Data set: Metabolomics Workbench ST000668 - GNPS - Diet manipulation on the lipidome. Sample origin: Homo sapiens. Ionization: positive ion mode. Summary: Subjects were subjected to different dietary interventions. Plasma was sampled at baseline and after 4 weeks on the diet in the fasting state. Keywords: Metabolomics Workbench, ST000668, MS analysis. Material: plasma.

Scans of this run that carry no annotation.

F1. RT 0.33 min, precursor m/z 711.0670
|mass/charge|rel_int (%)|
|:---|:---|
|177.0323|14|
|179.0292|10|
|181.0259|1|
|283.0327|10|
|285.0294|13|
|287.0262|3|
|336.0335|51|
|338.0305|100|
|340.0272|36|
|389.0327|3|
|391.0297|8|
|393.0265|4|
|442.0334|5|
|444.0301|21|
|446.0262|15|
|495.0327|2|
|497.0293|8|
|499.0270|8|
|551.0293|1|
|552.0265|1|
|605.0268|1|
|658.0259|3|

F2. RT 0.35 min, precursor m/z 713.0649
|mass/charge|rel_int (%)|
|:---|:---|
|177.0426|11|
|179.0400|12|
|181.0366|3|
|283.0490|6|
|285.0462|15|
|287.0432|9|
|289.0395|1|
|336.0527|27|
|338.0502|100|
|339.0484|1|
|340.0472|80|
|342.0439|15|
|389.0553|2|
|391.0524|9|
|393.0493|11|
|395.0465|3|
|442.0586|2|
|444.0559|18|
|446.0532|32|
|448.0496|13|
|497.0586|6|
|499.0559|16|
|501.0522|9|
|551.0611|2|
|552.0593|4|
|553.0577|3|
|554.0564|2|
|605.0604|1|
|607.0585|2|
|658.0646|1|
|660.0615|4|
|711.0685|1|
|713.0649|17|

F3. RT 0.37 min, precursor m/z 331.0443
|mass/charge|rel_int (%)|
|:---|:---|
|96.9154|8|
|112.8954|36|
|114.8929|20|
|114.9015|13|
|116.8865|21|
|147.0751|7|
|150.9715|19|
|162.0487|4|
|162.1124|100|
|166.9480|21|
|202.9680|58|
|203.0523|40|
|254.8539|3|
|331.0454|20|

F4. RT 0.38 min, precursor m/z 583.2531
|mass/charge|rel_int (%)|
|:---|:---|
|112.8952|4|
|114.8924|4|
|136.9420|8|
|138.9330|6|
|162.1115|47|
|166.9462|13|
|174.8510|3|
|186.9970|7|
|187.9952|2|
|190.8301|4|
|191.0407|4|
|202.9696|44|
|203.0553|14|
|203.9671|4|
|218.9384|4|
|220.9373|14|
|243.0644|10|
|249.0707|8|
|254.8584|6|
|268.8178|6|
|270.8266|10|
|276.9038|4|
|284.9739|15|
|285.9758|40|
|292.8687|2|
|297.1206|13|
|299.1415|14|
|318.9163|7|
|318.9296|7|
|367.9745|7|
|367.9955|21|
|368.1910|7|
|400.9295|5|
|500.8898|23|
|583.2505|100|

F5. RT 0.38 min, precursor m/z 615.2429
|mass/charge|rel_int (%)|
|:---|:---|
|112.8959|10|
|114.8919|10|
|136.9399|27|
|138.9338|5|
|162.1108|9|
|202.9687|13|
|218.9391|6|
|220.9386|7|
|234.9198|6|
|236.9189|5|
|270.8296|9|
|276.8994|7|
|285.9728|9|
|292.8768|21|
|294.8768|12|
|297.1220|14|
|299.1372|14|
|300.9425|6|
|316.9156|8|
|318.9230|6|
|320.9167|6|
|331.0422|5|
|331.0514|6|
|367.9956|5|
|382.9402|4|
|434.8357|5|
|472.8574|6|
|500.8860|11|
|516.8295|5|
|555.0502|5|
|582.8568|4|
|582.8994|8|
|583.2559|100|
|583.2956|11|
|583.3118|7|
|615.2357|17|

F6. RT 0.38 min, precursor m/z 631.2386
|mass/charge|rel_int (%)|
|:---|:---|
|112.8957|8|
|114.8919|9|
|136.9377|19|
|138.9379|15|
|162.1093|8|
|202.9695|11|
|204.9684|8|
|218.9405|12|
|220.9418|10|
|222.9853|8|
|234.9197|18|
|236.9087|10|
|270.8248|13|
|276.9006|7|
|278.8987|11|
|284.9744|16|
|285.9781|15|
|292.8738|26|
|294.8696|18|
|297.1213|23|
|299.1418|28|
|302.9438|12|
|316.9184|17|
|331.0371|11|
|434.8323|8|
|450.8051|14|
|466.9517|8|
|482.9239|8|
|484.9081|9|
|532.8094|11|
|582.8858|8|
|582.9369|7|
|583.2551|100|
|614.8104|8|
|614.8508|9|
|615.2427|15|

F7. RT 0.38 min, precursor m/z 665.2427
|mass/charge|rel_int (%)|
|:---|:---|
|136.9390|23|
|138.9384|14|
|202.9745|9|
|218.9429|14|
|220.9432|13|
|234.9174|18|
|270.8263|15|
|278.9000|10|
|284.9730|9|
|285.9767|14|
|292.8747|36|
|294.8704|30|
|297.1207|14|
|299.1389|18|
|300.9478|9|
|302.9449|11|
|316.9180|15|
|332.8958|12|
|368.0050|12|
|418.8706|11|
|434.8331|15|
|450.8036|15|
|466.9486|10|
|513.2119|9|
|532.8162|12|
|533.8270|15|
|548.9451|11|
|566.7699|11|
|566.9246|9|
|582.8967|13|
|583.2515|100|
|605.2271|9|
|615.2471|16|
|630.7856|10|
|630.9477|11|
|631.2427|16|

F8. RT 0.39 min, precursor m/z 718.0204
|mass/charge|rel_int (%)|
|:---|:---|
|136.9394|25|
|202.9669|9|
|218.9409|29|
|234.9154|36|
|236.9169|17|
|270.8271|10|
|276.8998|13|
|284.9677|12|
|292.8737|60|
|294.8718|24|
|299.1411|26|
|300.9456|17|
|302.9461|18|
|316.9191|39|
|318.9154|21|
|332.8917|15|
|450.8126|13|
|450.9770|14|
|480.9223|17|
|482.9215|12|
|484.9261|16|
|496.9012|13|
|512.8858|11|
|516.8378|9|
|532.8054|11|
|548.9584|10|
|554.8528|10|
|566.7524|10|
|566.9196|13|
|578.9044|10|
|582.9042|10|
|583.2552|100|
|615.2401|15|
|630.8070|12|
|664.8929|11|
|665.4219|16|

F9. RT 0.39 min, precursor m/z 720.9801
|mass/charge|rel_int (%)|
|:---|:---|
|136.9406|39|
|218.9424|47|
|234.9176|48|
|270.8318|17|
|276.9027|18|
|278.8966|21|
|284.9696|17|
|292.8759|76|
|294.8726|90|
|300.9460|38|
|302.9448|17|
|308.8472|25|
|316.9212|77|
|318.9189|25|
|332.8962|32|
|384.9487|17|
|390.8591|21|
|414.8976|16|
|442.9053|22|
|450.8055|31|
|456.8838|25|
|458.8745|35|
|464.9499|16|
|466.9498|19|
|474.8438|17|
|480.9258|26|
|512.8708|17|
|540.8751|20|
|548.7960|26|
|556.8496|28|
|582.8903|18|
|583.2558|100|
|622.7235|19|
|622.8872|23|
|665.4208|17|
|718.3571|16|

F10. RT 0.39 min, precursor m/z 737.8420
|mass/charge|rel_int (%)|
|:---|:---|
|136.9403|26|
|218.9424|39|
|234.9162|54|
|268.8318|23|
|270.8280|24|
|278.9000|42|
|292.8751|82|
|294.8729|94|
|300.9475|33|
|302.9448|20|
|316.9197|75|
|318.9183|25|
|332.8918|58|
|334.8926|23|
|367.9962|21|
|414.8972|25|
|442.7413|21|
|442.9001|25|
|450.8096|34|
|458.8747|41|
|459.8832|22|
|472.8550|35|
|474.8498|28|
|512.8744|27|
|532.8108|23|
|540.8817|49|
|556.6852|29|
|556.8484|35|
|566.9383|29|
|570.8252|24|
|583.2501|100|
|630.9584|36|
|638.8547|23|
|665.2770|24|
|720.6947|25|
|720.8579|49|

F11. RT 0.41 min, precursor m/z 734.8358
|mass/charge|rel_int (%)|
|:---|:---|
|136.9389|16|
|186.9963|9|
|202.9681|40|
|218.9411|36|
|234.9149|20|
|268.8301|16|
|268.9972|14|
|276.9023|14|
|278.8974|11|
|284.9712|100|
|292.8746|69|
|294.8717|64|
|300.9454|48|
|316.9195|41|
|318.9152|10|
|332.8949|14|
|366.9724|16|
|382.9456|17|
|392.9037|14|
|448.8063|10|
|448.9710|17|
|456.8822|26|
|458.8764|29|
|464.9491|32|
|472.8528|16|
|474.8568|17|
|480.9189|18|
|514.8687|11|
|546.7828|16|
|546.9545|50|
|554.8563|22|
|556.8561|28|
|570.8312|11|
|578.9023|10|
|636.8651|18|
|734.8391|34|

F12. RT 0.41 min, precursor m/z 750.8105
|mass/charge|rel_int (%)|
|:---|:---|
|136.9389|10|
|202.9687|14|
|218.9424|23|
|234.9163|28|
|276.9015|21|
|284.9706|41|
|292.8744|100|
|294.8725|27|
|300.9456|36|
|308.8486|10|
|316.9201|45|
|318.9186|11|
|332.8943|20|
|334.8896|8|
|382.9482|10|
|390.8501|12|
|414.8962|13|
|448.9756|12|
|456.8791|33|
|458.8773|11|
|464.9495|22|
|472.8544|38|
|480.9253|11|
|488.8298|10|
|496.8991|12|
|512.8667|10|
|538.8839|8|
|546.9531|24|
|554.8561|45|
|556.8538|16|
|570.8306|38|
|578.8965|14|
|636.8560|13|
|652.8337|28|
|734.8332|38|
|750.8099|51|
